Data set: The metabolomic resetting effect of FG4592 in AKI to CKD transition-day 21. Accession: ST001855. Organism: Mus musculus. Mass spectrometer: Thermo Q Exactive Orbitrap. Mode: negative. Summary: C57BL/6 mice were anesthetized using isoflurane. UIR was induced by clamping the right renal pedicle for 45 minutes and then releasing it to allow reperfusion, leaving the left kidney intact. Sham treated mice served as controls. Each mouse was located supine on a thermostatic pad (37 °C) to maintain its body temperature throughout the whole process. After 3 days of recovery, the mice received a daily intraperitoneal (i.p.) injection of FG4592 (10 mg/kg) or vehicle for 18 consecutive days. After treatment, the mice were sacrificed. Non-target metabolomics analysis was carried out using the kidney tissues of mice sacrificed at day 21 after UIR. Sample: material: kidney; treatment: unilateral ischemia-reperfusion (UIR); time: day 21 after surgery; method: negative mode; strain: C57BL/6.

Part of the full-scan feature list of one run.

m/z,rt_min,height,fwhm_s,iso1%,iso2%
418.178,11.78,1.3e5,6,-,-
500.058,11.78,9.4e4,14,-,-
612.263,11.78,9.2e4,5,-,-
337.090,11.78,6.0e4,8,-,-
175.024,11.78,4.6e4,9,-,-
575.053,11.78,4.4e4,8,-,-
436.202,11.78,4.0e4,5,-,-
351.041,11.78,3.5e4,8,-,-
386.201,11.78,3.5e4,4,-,-
257.077,11.78,3.4e4,18,-,-
473.039,11.81,1.2e5,12,-,-
251.165,11.81,1.1e5,4,-,-
376.217,11.81,5.1e4,13,-,-
135.970,11.82,5.0e5,4,-,-
135.893,11.83,8.1e5,7,-,-
136.998,11.83,4.7e5,7,-,-
360.110,11.83,1.8e5,4,-,-
297.113,11.83,1.5e5,3,-,-
333.091,11.83,1.2e5,3,-,-
389.198,11.83,6.9e4,3,-,-
152.071,11.83,3.5e4,12,-,-
142.923,11.84,2.6e5,19,-,-
125.899,11.84,5.9e4,11,-,-
542.338,11.84,4.0e4,18,-,-
122.023,11.86,4.4e5,4,-,-
118.050,11.86,3.7e5,6,-,-
116.034,11.86,2.7e5,33,-,-
448.275,11.86,1.3e5,6,-,-
253.181,11.86,6.3e4,8,-,-
129.974,11.86,5.4e4,20,-,-
444.974,11.86,4.2e4,3,-,-
378.233,11.87,1.4e5,11,-,-
598.248,11.87,1.0e5,5,65,-
119.946,11.87,7.7e4,20,-,-
368.093,11.87,3.6e4,7,-,-
267.128,11.88,2.2e5,7,-,-
541.335,11.88,1.8e5,46,-,-
308.993,11.88,9.4e4,22,-,-
213.025,11.88,3.7e4,14,-,-
256.192,11.89,8.4e4,4,-,-
136.998,11.91,5.1e5,5,-,-
382.236,11.91,2.3e5,11,-,-
143.914,11.91,8.9e4,26,-,-
316.890,11.91,7.9e4,57,-,-
223.082,11.91,5.4e4,17,-,-
383.228,11.91,4.6e4,5,-,-
201.906,11.92,8.9e4,17,-,-
348.186,11.92,5.0e4,3,-,-
255.197,11.92,4.7e4,8,-,-
125.042,11.92,4.0e4,13,-,-
449.277,11.92,4.0e4,12,-,-
208.082,11.92,3.3e4,8,-,-
135.970,11.94,4.6e5,6,-,-
612.264,11.94,7.8e4,5,-,-
163.024,11.94,5.4e4,19,-,-
313.239,11.94,4.2e4,11,-,-
465.227,11.95,7.4e4,4,-,-
309.208,11.95,4.1e4,43,-,-
195.999,11.95,3.3e4,5,-,-
118.050,11.97,4.2e5,11,-,-
379.236,11.97,4.0e4,10,-,-
163.050,11.97,4.0e4,35,-,-
185.092,11.97,3.9e4,40,-,-
335.224,11.98,3.2e5,7,23,-
418.178,11.98,1.7e5,4,27,-
239.165,11.98,6.6e4,6,-,-
138.030,11.98,5.1e4,30,-,-
180.059,11.98,3.6e4,28,-,-
223.046,11.98,3.5e4,7,-,-
127.002,11.98,3.4e4,6,-,-
150.888,11.98,3.5e5,23,-,-
110.023,11.98,8.4e4,391,-,-
125.899,11.98,6.1e4,8,-,-
134.035,11.98,4.6e4,24,-,-
126.928,11.98,4.0e4,21,-,-
294.208,12.00,1.5e5,4,-,-
322.095,12.00,4.9e4,4,-,-
277.145,12.01,2.5e5,5,15,-
199.804,12.01,4.2e4,12,-,-
346.224,12.02,2.0e5,3,-,-
363.214,12.02,1.9e5,3,-,-
249.117,12.02,1.9e5,5,-,-
336.195,12.02,1.9e5,3,-,-
270.208,12.02,1.3e5,5,-,-
374.958,12.02,7.8e4,12,-,-
269.094,12.02,7.3e4,5,-,-
338.192,12.02,5.7e4,3,-,-
189.030,12.02,3.3e4,8,-,-
286.081,12.03,4.5e4,76,-,-
330.175,12.03,3.5e4,3,-,-
152.885,12.04,1.2e5,25,-,-
641.266,12.04,6.1e4,3,-,-
376.955,12.04,4.7e4,12,-,-
192.037,12.04,3.6e4,17,-,-
122.023,12.05,4.3e5,12,-,-
153.055,12.05,4.6e4,7,-,-
146.965,12.07,4.6e5,20,-,-
124.039,12.07,3.8e5,17,-,-
532.329,12.07,7.8e4,4,-,-
402.233,12.07,4.4e4,6,-,-
